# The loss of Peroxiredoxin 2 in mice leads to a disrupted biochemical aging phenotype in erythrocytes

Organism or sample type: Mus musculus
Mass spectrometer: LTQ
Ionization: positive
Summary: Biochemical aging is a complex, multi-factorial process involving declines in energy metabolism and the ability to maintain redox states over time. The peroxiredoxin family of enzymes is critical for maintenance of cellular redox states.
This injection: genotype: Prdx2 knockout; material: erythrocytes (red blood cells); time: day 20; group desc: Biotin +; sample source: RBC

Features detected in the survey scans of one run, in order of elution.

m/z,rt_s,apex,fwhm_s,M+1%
268.1,160,5.3e4,2,24
251.1,160,2.5e4,6,-
193.1,160,2.5e4,3,-
160.1,160,2.3e4,6,-
273.1,160,1.8e4,2,-
227.1,160,1.4e4,6,-
265.0,160,9.7e3,2,-
410.2,160,1.7e4,8,-
243.1,160,9.6e3,5,-
250.1,160,9.6e3,5,-
326.3,160,9.5e3,7,-
344.1,161,7.1e4,2,19
194.0,161,2.9e4,5,-
405.3,161,1.3e4,2,-
403.3,161,2.7e4,3,-
404.2,161,2.1e4,2,-
213.0,161,1.7e4,19,-
120.1,161,9.5e3,4,-
357.4,162,4.5e4,2,-
121.1,162,4.4e4,5,-
209.9,162,4.1e4,6,-
358.3,162,2.6e4,2,-
258.1,162,2.3e4,2,-
259.1,162,9.9e3,5,-
359.4,162,1.1e4,2,-
401.4,162,9.4e3,38,-
418.4,162,1.0e4,3,-
278.3,163,1.8e4,4,-
209.2,163,4.3e4,4,-
354.2,163,3.3e4,4,-
158.2,163,2.2e4,7,-
299.2,163,1.6e4,2,-
264.1,163,1.1e4,1,-
653.9,164,1.4e4,2,-
262.1,164,9.4e3,6,-
222.0,164,4.7e4,3,-
330.9,164,3.3e4,3,-
156.2,164,3.0e4,2,-
383.8,164,2.8e4,1,-
316.9,164,2.1e4,2,-
520.0,164,1.7e4,2,-
370.9,164,1.5e4,4,-
142.2,164,1.4e4,18,-
486.1,164,1.4e4,3,-
494.1,164,1.2e4,2,-
297.2,164,1.0e4,2,-
367.7,164,6.8e4,2,-
397.3,164,6.0e4,2,-
231.9,164,4.0e4,2,-
374.1,164,3.3e4,2,-
617.5,164,2.7e4,2,33
479.9,164,2.6e4,3,-
141.1,164,2.6e4,8,-
386.1,164,2.0e4,3,-
851.7,164,1.8e4,2,-
357.5,164,1.8e4,4,-
477.8,164,1.8e4,2,-
598.0,164,1.8e4,2,-
285.1,164,1.6e4,3,-
343.7,164,1.6e4,4,-
365.8,164,1.5e4,2,-
589.9,164,1.4e4,2,-
336.3,164,1.4e4,3,-
484.1,164,1.3e4,2,-
529.2,164,1.3e4,2,-
821.4,164,1.2e4,3,-
523.9,164,9.5e3,3,-
595.7,165,7.2e4,2,38
261.8,165,3.8e4,2,-
333.9,165,3.8e4,2,-
368.5,165,3.6e4,2,-
224.0,165,3.4e4,32,-
305.9,165,3.4e4,2,-
511.7,165,3.2e4,2,-
233.1,165,2.9e4,2,-
366.6,165,2.1e4,3,-
351.0,165,2.0e4,3,-
425.6,165,1.7e4,4,-
621.0,165,1.6e4,2,-
468.2,165,1.5e4,4,-
287.8,165,1.5e4,4,-
416.5,165,1.5e4,3,-
454.2,165,1.4e4,2,-
500.1,165,9.9e3,4,-
331.8,165,3.4e4,3,-
231.0,165,2.8e4,3,-
349.8,165,2.7e4,2,-
345.0,165,2.6e4,2,-
347.9,165,2.0e4,3,-
284.1,165,1.9e4,5,-
307.0,165,1.5e4,4,-
389.0,165,1.1e4,3,-
459.6,165,1.1e4,3,-
307.9,166,2.4e4,3,-
369.4,166,2.3e4,5,-
333.2,166,1.8e4,3,-
370.4,166,9.7e3,1,-
310.1,166,1.5e4,4,-
487.1,166,1.0e4,2,-
330.0,166,2.2e4,3,-
309.1,166,1.9e4,2,-
274.1,166,1.5e4,4,-
410.8,167,2.8e4,6,-
272.1,167,2.2e4,3,-
299.1,167,1.4e4,4,-
328.2,167,1.0e4,2,-
430.2,168,7.6e4,1,34
101.2,168,1.6e4,11,-
278.3,168,1.4e4,3,-
252.1,168,1.7e4,2,-
257.1,168,1.6e4,3,-
270.1,169,1.9e4,3,-
318.1,169,1.3e4,3,-
340.2,169,5.1e4,2,-
339.2,169,2.8e4,2,-
341.2,169,2.7e4,1,25
323.3,170,1.0e4,9,-
410.3,170,1.6e4,5,-
500.0,170,1.1e4,2,37
262.0,170,1.1e4,5,-
388.2,170,7.4e4,2,24
133.1,170,2.4e4,25,-
138.2,170,1.9e4,18,-
121.1,171,4.2e4,11,-
402.3,171,2.0e4,2,-
264.0,171,9.7e3,9,-
176.1,172,2.3e4,11,-
230.1,172,1.6e4,10,-
426.0,172,1.2e4,2,-
149.0,172,5.9e4,48,-
239.1,173,1.7e4,11,-
211.0,173,3.0e4,8,-
162.1,173,2.4e4,11,-
193.2,173,2.1e4,12,-
214.1,174,2.2e4,11,-
259.2,174,1.4e4,4,-
329.2,174,9.9e3,10,-
325.3,174,1.4e4,10,-
336.8,175,1.1e4,3,-
408.4,175,1.1e4,4,-
410.0,175,1.4e4,5,-
364.2,175,1.0e4,2,-
364.9,176,4.1e4,2,28
347.2,176,2.0e4,1,-
348.2,176,1.2e4,2,38
386.9,176,9.8e3,2,-
381.0,176,9.5e3,4,-
415.3,176,2.7e4,1,-
425.8,176,1.5e4,3,-
265.2,176,1.3e4,4,-
296.1,176,9.8e3,4,-
268.0,177,4.1e4,2,-
638.9,177,3.0e4,2,-
374.4,177,1.5e4,3,-
375.3,177,1.4e4,5,-
441.4,177,1.1e4,3,-
355.1,177,1.0e4,5,-
639.7,177,4.8e4,2,37
638.0,177,2.8e4,4,-
372.1,177,2.5e4,2,25
266.1,177,2.3e4,2,-
379.8,177,2.3e4,2,-
144.1,177,2.1e4,21,-
305.9,177,2.0e4,2,-
413.9,177,1.9e4,2,37
329.4,177,1.8e4,4,-
267.1,177,1.5e4,11,-
317.4,177,1.4e4,2,-
276.1,177,1.4e4,5,-
389.1,177,1.4e4,2,-
393.1,177,1.4e4,7,-
382.2,177,9.4e3,3,-
490.6,178,7.4e4,2,-
637.5,178,3.8e4,2,-
377.2,178,2.1e4,3,-
303.9,178,2.0e4,5,-
318.1,178,1.7e4,3,-
376.5,178,1.6e4,3,-
275.1,178,1.6e4,2,-
412.9,178,1.3e4,4,-
429.6,178,1.1e4,2,-
427.8,178,1.0e4,2,-
411.3,178,4.0e4,8,-
328.9,178,1.3e4,6,-
345.0,178,1.1e4,3,-
385.3,178,1.0e4,12,-
162.1,178,2.2e4,12,-
216.1,179,2.9e4,3,-
256.1,179,2.0e4,4,-
336.4,179,1.1e4,6,-
142.1,179,6.9e4,2,-
213.0,179,4.7e4,2,-
219.1,179,3.1e4,2,-
215.1,179,2.6e4,13,-
160.1,179,2.3e4,13,-
232.1,179,2.0e4,12,-
433.2,179,1.5e4,3,-
327.3,179,1.1e4,4,-
392.0,179,9.6e3,13,-
411.8,180,3.7e4,2,-
